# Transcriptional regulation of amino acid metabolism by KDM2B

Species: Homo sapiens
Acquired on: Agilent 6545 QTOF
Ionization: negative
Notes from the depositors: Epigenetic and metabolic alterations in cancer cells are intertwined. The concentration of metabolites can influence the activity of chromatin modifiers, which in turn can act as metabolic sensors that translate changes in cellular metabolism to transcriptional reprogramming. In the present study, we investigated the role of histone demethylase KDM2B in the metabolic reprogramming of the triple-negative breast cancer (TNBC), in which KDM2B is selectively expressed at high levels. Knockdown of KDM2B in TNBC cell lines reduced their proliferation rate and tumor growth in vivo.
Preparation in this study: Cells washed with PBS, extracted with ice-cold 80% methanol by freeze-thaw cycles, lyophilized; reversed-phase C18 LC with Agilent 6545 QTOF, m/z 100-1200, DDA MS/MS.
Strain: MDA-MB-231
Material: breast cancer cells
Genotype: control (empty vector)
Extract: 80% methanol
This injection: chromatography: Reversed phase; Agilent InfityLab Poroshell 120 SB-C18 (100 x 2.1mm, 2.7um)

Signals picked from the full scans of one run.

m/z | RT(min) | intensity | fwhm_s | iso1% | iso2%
290.0101 | 3.07 | 4.9e4 | 5 | - | -
352.8748 | 3.08 | 2.0e5 | 5 | 8 | 87
260.0207 | 3.08 | 1.1e5 | 5 | 11 | -
116.9272 | 3.09 | 1.2e5 | 6 | - | -
247.0391 | 3.10 | 5.4e4 | 6 | - | -
295.0965 | 3.12 | 1.1e5 | 5 | - | -
382.0691 | 3.12 | 9.7e4 | 4 | 15 | -
94.9935 | 3.12 | 7.1e4 | 6 | - | -
201.1234 | 3.13 | 3.0e5 | 4 | - | -
396.0636 | 3.13 | 2.4e5 | 4 | 13 | 28
202.1077 | 3.13 | 2.1e5 | 6 | - | -
540.1505 | 3.13 | 1.7e5 | 6 | 25 | 6
373.0995 | 3.13 | 1.4e5 | 4 | 11 | -
428.2156 | 3.13 | 4.7e4 | 4 | 22 | -
222.0437 | 3.14 | 1.3e5 | 5 | - | -
251.1038 | 3.14 | 6.8e4 | 5 | - | -
479.0923 | 3.14 | 6.5e4 | 5 | 21 | 9
309.1131 | 3.16 | 1.9e5 | 5 | 14 | 6
418.0924 | 3.18 | 5.8e4 | 5 | 18 | -
117.0179 | 3.20 | 1.2e5 | 12 | - | -
209.8333 | 3.20 | 5.4e4 | 48 | - | -
127.0388 | 3.20 | 3.8e4 | 12 | - | -
449.1344 | 3.21 | 4.9e4 | 4 | 22 | -
198.8075 | 3.22 | 4.2e4 | 48 | - | -
142.0497 | 3.23 | 2.9e5 | 5 | - | -
193.8146 | 3.23 | 8.7e4 | 60 | - | -
467.0911 | 3.23 | 4.5e4 | 4 | 13 | -
130.0496 | 3.24 | 1.4e5 | 9 | - | -
328.0456 | 3.25 | 2.5e5 | 4 | 11 | -
308.1258 | 3.25 | 2.4e5 | 4 | - | -
497.1032 | 3.27 | 2.7e5 | 4 | 20 | -
187.1080 | 3.27 | 2.4e5 | 4 | - | -
113.9875 | 3.27 | 5.1e4 | 31 | - | -
477.1662 | 3.28 | 3.7e5 | 5 | 20 | -
306.0763 | 3.28 | 1.5e5 | 5 | 10 | -
664.1191 | 3.30 | 2.5e5 | 6 | 24 | 6
207.9305 | 3.30 | 1.7e5 | 49 | - | -
507.1395 | 3.31 | 6.8e4 | 5 | 23 | -
220.0822 | 3.32 | 3.6e4 | 4 | - | -
216.0870 | 3.34 | 3.3e5 | 4 | 10 | -
251.1038 | 3.35 | 1.2e5 | 4 | - | -
291.8764 | 3.37 | 4.6e4 | 5 | - | -
370.0694 | 3.37 | 4.6e4 | 3 | - | -
293.8735 | 3.37 | 4.4e4 | 4 | - | -
485.0969 | 3.37 | 4.1e4 | 5 | - | -
196.8106 | 3.37 | 3.7e4 | 60 | - | -
180.0656 | 3.38 | 6.7e4 | 5 | - | -
593.1345 | 3.38 | 6.1e4 | 4 | 24 | 7
189.0395 | 3.39 | 2.7e5 | 5 | - | -
222.0402 | 3.40 | 1.4e5 | 4 | 14 | -
231.0441 | 3.41 | 2.0e5 | 5 | 9 | -
295.0940 | 3.41 | 1.9e5 | 4 | 15 | -
185.0561 | 3.41 | 4.9e4 | 4 | - | -
215.1394 | 3.42 | 1.3e5 | 4 | - | -
220.0280 | 3.42 | 1.1e5 | 4 | - | -
309.1113 | 3.43 | 2.1e5 | 8 | 15 | -
316.1513 | 3.43 | 5.5e4 | 4 | 17 | -
422.0880 | 3.43 | 4.0e4 | 5 | - | -
477.1662 | 3.46 | 2.6e5 | 4 | 21 | -
576.9101 | 3.46 | 4.4e4 | 74 | - | -
125.8718 | 3.46 | 4.0e4 | 44 | - | -
183.0266 | 3.47 | 9.6e4 | 5 | - | -
157.8620 | 3.47 | 4.7e4 | 43 | - | -
435.1183 | 3.48 | 3.7e4 | 4 | 21 | -
330.1677 | 3.49 | 5.3e4 | 7 | - | -
479.0924 | 3.50 | 1.7e5 | 5 | 20 | 8
116.9272 | 3.50 | 1.5e5 | 17 | - | -
271.0476 | 3.50 | 6.0e4 | 137 | - | -
365.1358 | 3.53 | 5.1e4 | 4 | 21 | -
292.1308 | 3.54 | 1.6e5 | 4 | 15 | -
249.0548 | 3.54 | 1.4e5 | 4 | 10 | 6
625.1597 | 3.54 | 5.9e4 | 3 | 21 | 9
405.1087 | 3.54 | 5.8e4 | 4 | - | -
349.0271 | 3.54 | 5.3e4 | 9 | - | -
507.1396 | 3.55 | 2.3e5 | 4 | 24 | 3
604.9052 | 3.55 | 6.8e4 | 73 | - | -
235.9260 | 3.56 | 3.0e5 | 59 | - | -
571.1311 | 3.56 | 6.0e4 | 3 | 19 | -
115.9192 | 3.56 | 3.7e4 | 57 | - | -
198.9357 | 3.57 | 1.3e5 | 73 | - | -
316.1512 | 3.57 | 4.0e4 | 4 | - | -
215.8677 | 3.57 | 7.5e4 | 56 | - | -
98.9475 | 3.57 | 5.3e4 | 6 | - | -
665.1551 | 3.57 | 4.3e4 | 4 | 39 | -
225.8970 | 3.58 | 7.4e4 | 58 | - | -
381.1305 | 3.58 | 6.8e4 | 4 | 21 | -
149.9633 | 3.58 | 6.6e4 | 4 | - | -
265.1194 | 3.60 | 1.0e5 | 4 | 15 | -
230.5295 | 3.61 | 1.3e5 | 4 | 4 | -
187.0601 | 3.61 | 8.6e4 | 5 | - | -
399.1997 | 3.61 | 7.1e4 | 4 | 15 | -
193.0155 | 3.61 | 6.7e4 | 31 | - | -
283.0685 | 3.62 | 9.7e4 | 4 | - | -
217.8648 | 3.62 | 4.2e4 | 58 | - | -
378.0981 | 3.64 | 3.5e5 | 4 | 15 | 3
306.0586 | 3.64 | 9.3e4 | 4 | 12 | -
330.1308 | 3.64 | 9.0e4 | 5 | 16 | -
279.0982 | 3.65 | 3.1e5 | 4 | 18 | -
479.1448 | 3.65 | 7.3e4 | 4 | 22 | -
497.1032 | 3.65 | 5.4e4 | 4 | 17 | -
520.1001 | 3.66 | 4.5e4 | 8 | 37 | -
231.0441 | 3.67 | 2.8e5 | 4 | 9 | -
185.0561 | 3.67 | 1.7e5 | 5 | 6 | -
258.1458 | 3.67 | 1.6e5 | 4 | 14 | -
197.0557 | 3.67 | 9.8e4 | 4 | 11 | -
287.0340 | 3.69 | 1.2e5 | 5 | - | -
438.1517 | 3.69 | 5.5e4 | 4 | 22 | -
585.2530 | 3.69 | 4.4e4 | 3 | 25 | -
190.0169 | 3.70 | 2.2e5 | 5 | - | -
162.8379 | 3.70 | 1.5e5 | 61 | - | -
417.1089 | 3.70 | 1.1e5 | 4 | 17 | -
316.8985 | 3.70 | 6.7e4 | 4 | 12 | 67
352.8747 | 3.70 | 6.5e4 | 4 | 10 | 86
136.9084 | 3.70 | 5.6e4 | 41 | - | -
114.0545 | 3.71 | 9.3e4 | 4 | - | -
112.0390 | 3.71 | 5.3e4 | 5 | - | -
182.8957 | 3.71 | 4.0e4 | 46 | - | -
146.9374 | 3.72 | 2.2e5 | 44 | - | -
180.8987 | 3.72 | 1.2e5 | 40 | - | -
211.8733 | 3.72 | 4.7e4 | 17 | - | -
160.8407 | 3.72 | 1.5e5 | 60 | - | -
231.8790 | 3.72 | 6.7e4 | 8 | - | -
177.8437 | 3.72 | 6.5e4 | 40 | - | -
228.8850 | 3.72 | 4.2e4 | 38 | - | -
185.8742 | 3.72 | 3.8e4 | 39 | - | -
220.8547 | 3.72 | 3.7e4 | 40 | - | -
221.8510 | 3.73 | 1.6e5 | 39 | 24 | 89
229.8817 | 3.73 | 8.1e4 | 38 | - | -
179.8407 | 3.73 | 6.5e4 | 40 | - | -
265.8587 | 3.73 | 4.7e4 | 40 | - | -
329.0991 | 3.74 | 4.6e4 | 4 | - | -
283.0686 | 3.74 | 3.8e4 | 5 | - | -
267.8559 | 3.75 | 4.8e4 | 40 | - | -
358.1260 | 3.77 | 1.7e5 | 4 | 15 | -
376.1184 | 3.77 | 1.2e5 | 4 | 16 | -
233.0963 | 3.77 | 1.1e5 | 3 | - | -
178.0237 | 3.77 | 4.0e4 | 78 | - | -
477.1660 | 3.77 | 4.5e4 | 4 | 18 | -
140.9926 | 3.77 | 4.2e4 | 50 | - | -
481.1079 | 3.79 | 2.1e5 | 4 | 19 | 8
595.1501 | 3.79 | 5.2e4 | 4 | 25 | -
369.1778 | 3.80 | 4.8e4 | 4 | 20 | -
324.9136 | 3.80 | 4.5e4 | 8 | - | -
310.0018 | 3.81 | 2.5e5 | 7 | 12 | -
299.9729 | 3.81 | 8.2e4 | 7 | 13 | 33
209.0277 | 3.81 | 5.7e4 | 6 | - | -
117.0542 | 3.82 | 2.8e5 | 4 | - | -
261.0419 | 3.82 | 8.4e4 | 7 | - | -
99.0073 | 3.82 | 6.9e4 | 133 | - | -
289.9446 | 3.82 | 4.5e4 | 5 | - | -
219.0269 | 3.83 | 3.8e5 | 4 | 12 | 13
217.0345 | 3.83 | 2.2e5 | 4 | - | -
429.0763 | 3.83 | 2.0e5 | 4 | 29 | 31
214.0715 | 3.83 | 1.9e5 | 4 | - | -
147.0288 | 3.83 | 1.8e5 | 3 | - | -
180.0656 | 3.83 | 1.7e5 | 4 | - | -
262.0378 | 3.83 | 1.4e5 | 7 | - | -
329.1507 | 3.83 | 1.3e5 | 4 | 16 | -
203.0337 | 3.83 | 1.1e5 | 7 | - | -
263.0342 | 3.83 | 9.7e4 | 7 | - | -
222.0299 | 3.83 | 9.5e4 | 6 | - | -
189.0200 | 3.83 | 7.6e4 | 13 | - | -
200.0477 | 3.83 | 7.5e4 | 5 | - | -
202.0375 | 3.83 | 7.5e4 | 6 | - | -
351.1334 | 3.83 | 7.2e4 | 4 | 23 | -
174.0083 | 3.83 | 6.8e4 | 113 | - | -
419.0469 | 3.83 | 6.5e4 | 4 | 22 | 58
196.0606 | 3.83 | 6.5e4 | 3 | - | -
234.0254 | 3.83 | 6.4e4 | 7 | - | -
143.0701 | 3.83 | 5.6e4 | 8 | - | -
212.0922 | 3.83 | 5.5e4 | 4 | - | -
413.1041 | 3.83 | 5.5e4 | 4 | 24 | -
406.0481 | 3.83 | 5.2e4 | 6 | - | -
712.2199 | 3.83 | 4.6e4 | 3 | 46 | -
149.0060 | 3.83 | 4.5e4 | 8 | - | -
241.0104 | 3.83 | 4.3e4 | 35 | - | -
277.0859 | 3.83 | 4.0e4 | 3 | - | -
548.1495 | 3.83 | 4.0e4 | 4 | 29 | 44
268.0632 | 3.83 | 3.8e4 | 4 | - | -
294.0297 | 3.84 | 1.9e5 | 5 | 12 | -
190.9975 | 3.84 | 1.5e5 | 2 | - | -
100.0074 | 3.84 | 1.3e5 | 185 | - | -
144.0338 | 3.84 | 1.3e5 | 70 | - | -
210.0764 | 3.84 | 1.1e5 | 5 | - | -
146.0254 | 3.84 | 1.1e5 | 108 | - | -
734.1259 | 3.84 | 1.0e5 | 6 | 31 | 8
474.0738 | 3.84 | 8.7e4 | 5 | 23 | -
723.9785 | 3.84 | 6.7e4 | 6 | 32 | 8
188.0214 | 3.84 | 6.5e4 | 6 | - | -
593.1482 | 3.84 | 6.0e4 | 4 | 31 | -
235.0219 | 3.84 | 5.4e4 | 5 | - | -
216.0379 | 3.84 | 5.2e4 | 4 | - | -
135.0093 | 3.84 | 5.1e4 | 98 | - | -
248.0328 | 3.84 | 4.5e4 | 4 | - | -
161.0252 | 3.85 | 1.9e5 | 102 | - | -
291.1023 | 3.85 | 1.6e5 | 3 | 13 | -
244.1298 | 3.85 | 1.4e5 | 5 | - | -
509.1385 | 3.85 | 8.9e4 | 4 | 24 | -
160.0288 | 3.85 | 5.1e4 | 58 | - | -
302.1354 | 3.85 | 3.7e4 | 4 | - | -
308.9946 | 3.86 | 6.5e4 | 7 | - | -
354.9999 | 3.86 | 6.2e4 | 8 | 19 | -
318.0096 | 3.86 | 5.1e4 | 7 | 13 | 12
665.1552 | 3.87 | 1.1e5 | 4 | 28 | 12
328.1146 | 3.87 | 6.1e4 | 4 | - | -
312.0023 | 3.87 | 4.6e4 | 6 | - | -
117.0179 | 3.88 | 1.4e5 | 64 | - | -
306.0763 | 3.90 | 7.5e4 | 8 | - | -
511.1111 | 3.90 | 6.0e4 | 4 | 19 | -
235.0720 | 3.91 | 2.5e5 | 3 | 12 | -
265.0828 | 3.94 | 2.9e5 | 4 | 13 | -
211.8733 | 3.94 | 4.9e4 | 39 | - | -
509.1385 | 3.96 | 7.8e4 | 4 | 25 | -
231.9311 | 3.96 | 7.0e4 | 28 | - | -
142.9950 | 3.98 | 5.2e4 | 7 | - | -
247.1118 | 3.99 | 1.8e5 | 4 | - | -
225.8970 | 4.00 | 6.6e4 | 37 | - | -
223.8483 | 4.01 | 1.3e5 | 12 | - | -
185.8742 | 4.01 | 3.9e4 | 12 | - | -
209.8333 | 4.01 | 3.7e4 | 36 | - | -
221.8510 | 4.01 | 1.3e5 | 12 | - | -
213.8885 | 4.01 | 4.8e4 | 34 | - | -
205.8391 | 4.02 | 1.2e5 | 36 | - | -
177.8437 | 4.02 | 6.4e4 | 36 | - | -
215.8678 | 4.02 | 5.3e4 | 37 | - | -
267.8559 | 4.02 | 4.2e4 | 36 | 22 | -
265.8587 | 4.02 | 4.0e4 | 12 | - | -
287.0882 | 4.06 | 2.0e5 | 4 | - | -
241.0825 | 4.06 | 5.9e4 | 2 | - | -
264.0550 | 4.06 | 5.2e4 | 4 | - | -
277.0597 | 4.06 | 5.1e4 | 4 | - | -
587.2694 | 4.07 | 5.4e4 | 3 | 27 | -
470.2259 | 4.07 | 5.3e4 | 4 | 25 | -
334.0784 | 4.08 | 4.9e4 | 4 | - | -
330.1675 | 4.09 | 6.7e4 | 4 | 16 | -
293.1148 | 4.10 | 1.8e5 | 4 | 15 | -
280.1071 | 4.10 | 8.1e4 | 3 | - | -
406.0926 | 4.10 | 6.3e4 | 8 | 17 | -
306.0763 | 4.11 | 2.2e5 | 5 | 8 | -
179.0340 | 4.11 | 1.5e5 | 9 | 12 | -
133.0301 | 4.11 | 9.6e4 | 241 | - | -
454.0909 | 4.11 | 6.4e4 | 5 | 16 | 8
231.1347 | 4.11 | 6.2e4 | 4 | - | -
216.9806 | 4.13 | 9.5e4 | 3 | - | -
359.0922 | 4.13 | 9.4e4 | 4 | 12 | -
173.0447 | 4.14 | 3.5e5 | 5 | - | -
143.0701 | 4.14 | 2.1e5 | 5 | - | -
236.0927 | 4.14 | 8.3e4 | 8 | - | -
187.0601 | 4.14 | 6.2e4 | 13 | - | -
259.1301 | 4.15 | 2.7e5 | 4 | 13 | -
317.0986 | 4.15 | 1.7e5 | 4 | 16 | 4
362.1010 | 4.15 | 1.2e5 | 7 | 19 | 27
188.0920 | 4.16 | 1.3e5 | 4 | - | -
604.9051 | 4.16 | 7.5e4 | 69 | - | -
266.1161 | 4.16 | 6.6e4 | 4 | 14 | 32
232.1549 | 4.16 | 5.9e4 | 4 | - | -
276.1454 | 4.17 | 3.8e5 | 4 | 11 | 2
206.0486 | 4.17 | 1.4e5 | 5 | - | -
235.9260 | 4.18 | 3.1e5 | 272 | - | -
207.9305 | 4.18 | 1.6e5 | 40 | - | -
230.0125 | 4.18 | 1.4e5 | 4 | - | -
576.9101 | 4.18 | 4.3e4 | 69 | - | -
437.1681 | 4.19 | 1.6e5 | 4 | 22 | 4
193.0156 | 4.19 | 7.6e4 | 132 | - | -
392.1141 | 4.19 | 3.8e4 | 4 | 18 | -
309.1093 | 4.20 | 1.0e5 | 4 | 16 | -
231.0441 | 4.21 | 1.9e5 | 4 | 12 | -
185.0561 | 4.21 | 9.8e4 | 4 | - | -
197.0560 | 4.21 | 5.6e4 | 4 | 12 | -
258.1458 | 4.22 | 2.8e5 | 4 | - | -
180.0325 | 4.22 | 1.3e5 | 4 | - | -
294.0847 | 4.22 | 9.0e4 | 4 | 11 | -
178.9995 | 4.22 | 4.8e4 | 46 | - | -
334.0781 | 4.23 | 4.9e4 | 4 | 19 | -
245.1141 | 4.25 | 3.5e5 | 4 | 10 | -
225.0876 | 4.25 | 1.5e5 | 4 | 12 | -
447.2108 | 4.26 | 8.0e4 | 4 | 19 | -
450.1199 | 4.26 | 5.0e4 | 4 | 23 | -
489.1294 | 4.27 | 3.0e5 | 4 | 21 | -
413.1140 | 4.28 | 5.0e4 | 5 | 17 | -
312.0947 | 4.28 | 4.9e4 | 8 | - | -
180.8987 | 4.30 | 9.3e4 | 38 | - | -
158.0810 | 4.30 | 8.0e4 | 3 | - | -
355.0968 | 4.31 | 1.1e5 | 4 | 19 | 4
229.8817 | 4.31 | 9.0e4 | 35 | - | -
237.1008 | 4.31 | 7.4e4 | 3 | - | -
249.0626 | 4.31 | 6.9e4 | 3 | - | -
259.0484 | 4.31 | 4.5e4 | 15 | - | -
477.1661 | 4.32 | 6.3e4 | 3 | 15 | -
343.0968 | 4.33 | 3.3e5 | 4 | 15 | 4
236.0926 | 4.34 | 2.9e5 | 4 | - | -
231.9311 | 4.34 | 6.2e4 | 6 | - | -
702.3668 | 4.34 | 6.2e4 | 4 | 34 | 7
231.0868 | 4.35 | 3.9e4 | 5 | - | -
165.0205 | 4.36 | 1.6e5 | 122 | - | -
221.0929 | 4.38 | 9.9e4 | 4 | 13 | -
352.0648 | 4.38 | 5.3e4 | 4 | - | -
236.0593 | 4.40 | 1.1e5 | 3 | - | -
291.1023 | 4.40 | 5.3e4 | 4 | - | -
306.0449 | 4.40 | 3.7e4 | 9 | - | -
252.0537 | 4.40 | 3.7e4 | 6 | - | -
202.0716 | 4.41 | 7.3e4 | 4 | - | -
231.8790 | 4.41 | 6.8e4 | 5 | - | -
179.8407 | 4.41 | 6.1e4 | 36 | - | -
331.1515 | 4.41 | 5.8e4 | 6 | - | -
267.1116 | 4.41 | 4.5e4 | 4 | - | -
136.9084 | 4.42 | 4.3e4 | 37 | - | -
222.8519 | 4.42 | 4.2e4 | 22 | - | -
318.1092 | 4.43 | 4.4e4 | 4 | 23 | -
228.8850 | 4.43 | 4.3e4 | 23 | - | -
158.0134 | 4.43 | 4.0e4 | 38 | - | -
667.1733 | 4.46 | 9.9e4 | 4 | 24 | 11
261.0549 | 4.47 | 9.6e4 | 4 | - | -
306.0763 | 4.49 | 1.2e5 | 5 | - | -
263.0342 | 4.49 | 8.3e4 | 19 | - | -
327.0686 | 4.49 | 4.1e4 | 3 | - | -
478.2409 | 4.52 | 1.6e5 | 3 | 33 | -
447.2098 | 4.52 | 9.6e4 | 4 | - | -
288.1068 | 4.52 | 8.4e4 | 5 | - | -
301.1082 | 4.52 | 7.3e4 | 5 | - | -
226.0882 | 4.52 | 5.3e4 | 5 | - | -
196.0344 | 4.52 | 4.9e4 | 115 | - | -
308.0990 | 4.52 | 4.6e4 | 6 | - | -
408.9347 | 4.52 | 4.4e4 | 6 | - | -
403.9451 | 4.52 | 4.3e4 | 5 | - | -
364.0336 | 4.52 | 3.9e4 | 5 | - | -
342.9678 | 4.54 | 3.6e5 | 5 | 9 | 64
276.0617 | 4.54 | 3.1e5 | 5 | 9 | 37
302.1055 | 4.54 | 2.8e5 | 5 | 16 | 11
382.9383 | 4.54 | 2.7e5 | 5 | - | -
201.8014 | 4.54 | 2.0e5 | 57 | - | -
88.0389 | 4.54 | 2.0e5 | 5 | - | -
344.1467 | 4.54 | 1.7e5 | 4 | 12 | -
317.0199 | 4.54 | 1.7e5 | 5 | - | -
404.9406 | 4.54 | 1.7e5 | 5 | 31 | 77
243.1027 | 4.54 | 1.5e5 | 4 | - | -
264.1089 | 4.54 | 1.5e5 | 5 | - | -
318.0285 | 4.54 | 1.4e5 | 5 | - | -
306.9916 | 4.54 | 1.1e5 | 5 | - | -
471.1965 | 4.54 | 1.1e5 | 3 | - | -
490.1256 | 4.54 | 1.1e5 | 3 | - | -
348.0616 | 4.54 | 1.0e5 | 5 | 18 | -
444.2031 | 4.54 | 9.1e4 | 3 | - | -
280.0760 | 4.54 | 8.9e4 | 5 | - | -
294.1197 | 4.54 | 8.2e4 | 3 | - | -
271.0148 | 4.54 | 7.6e4 | 3 | - | -
320.1154 | 4.54 | 7.5e4 | 3 | - | -
314.1355 | 4.54 | 6.6e4 | 3 | - | -
331.1172 | 4.54 | 6.0e4 | 5 | - | -
376.9498 | 4.54 | 5.6e4 | 5 | - | -
198.8074 | 4.54 | 5.6e4 | 7 | - | -
526.1019 | 4.54 | 5.5e4 | 3 | - | -
527.1093 | 4.54 | 5.2e4 | 3 | - | -
521.1654 | 4.54 | 5.1e4 | 3 | - | -
470.1991 | 4.54 | 4.8e4 | 3 | - | -
463.2096 | 4.54 | 4.5e4 | 3 | - | -
495.1723 | 4.54 | 4.4e4 | 3 | - | -
426.0222 | 4.54 | 4.2e4 | 135 | - | -
322.0950 | 4.54 | 3.8e4 | 5 | - | -
206.0453 | 4.54 | 3.7e4 | 6 | - | -
116.0339 | 4.55 | 1.3e5 | 86 | - | -
193.8146 | 4.55 | 1.1e5 | 13 | - | -
475.1510 | 4.55 | 7.6e4 | 4 | 24 | -
241.0103 | 4.55 | 7.0e4 | 54 | - | -
272.0230 | 4.55 | 5.7e4 | 5 | - | -
346.9617 | 4.55 | 3.9e4 | 3 | - | -
464.2253 | 4.56 | 1.4e5 | 3 | 24 | -
130.0860 | 4.56 | 5.2e4 | 4 | - | -
290.1051 | 4.56 | 4.5e4 | 5 | - | -
289.0581 | 4.57 | 1.2e5 | 170 | - | -
227.1032 | 4.57 | 1.2e5 | 4 | - | -
372.1408 | 4.57 | 6.7e4 | 5 | 23 | -
231.0869 | 4.57 | 5.2e4 | 7 | - | -
186.0763 | 4.61 | 3.7e4 | 8 | - | -
161.0253 | 4.62 | 9.5e4 | 5 | - | -
279.0839 | 4.62 | 5.5e4 | 4 | - | -
259.0483 | 4.62 | 5.0e4 | 15 | - | -
213.8884 | 4.63 | 4.0e4 | 22 | - | -
541.1609 | 4.64 | 6.5e4 | 4 | 24 | -
267.8559 | 4.64 | 4.0e4 | 24 | 22 | 42
380.1829 | 4.65 | 1.3e5 | 4 | 19 | -
198.9358 | 4.65 | 1.3e5 | 258 | - | -
205.8390 | 4.65 | 9.8e4 | 25 | - | -
220.0976 | 4.67 | 9.9e4 | 4 | - | -
271.0477 | 4.67 | 3.9e4 | 23 | - | -
185.0561 | 4.68 | 1.4e5 | 6 | - | -
567.9157 | 4.68 | 1.4e5 | 170 | - | -
130.0496 | 4.68 | 4.3e4 | 66 | - | -
381.1304 | 4.68 | 4.0e4 | 3 | 21 | -
357.0890 | 4.69 | 1.4e5 | 4 | 11 | 91
161.0445 | 4.69 | 1.3e5 | 5 | - | -
197.0559 | 4.69 | 7.8e4 | 7 | 8 | -
229.1554 | 4.69 | 5.6e4 | 3 | 16 | -
267.0209 | 4.69 | 4.7e4 | 5 | - | -
164.0240 | 4.69 | 4.2e4 | 96 | - | -
303.0652 | 4.70 | 1.2e5 | 4 | - | -
102.9553 | 4.70 | 9.4e4 | 26 | - | -
146.0255 | 4.70 | 5.6e4 | 24 | - | -
231.9311 | 4.71 | 6.5e4 | 11 | - | -
233.0963 | 4.72 | 1.4e5 | 4 | - | -
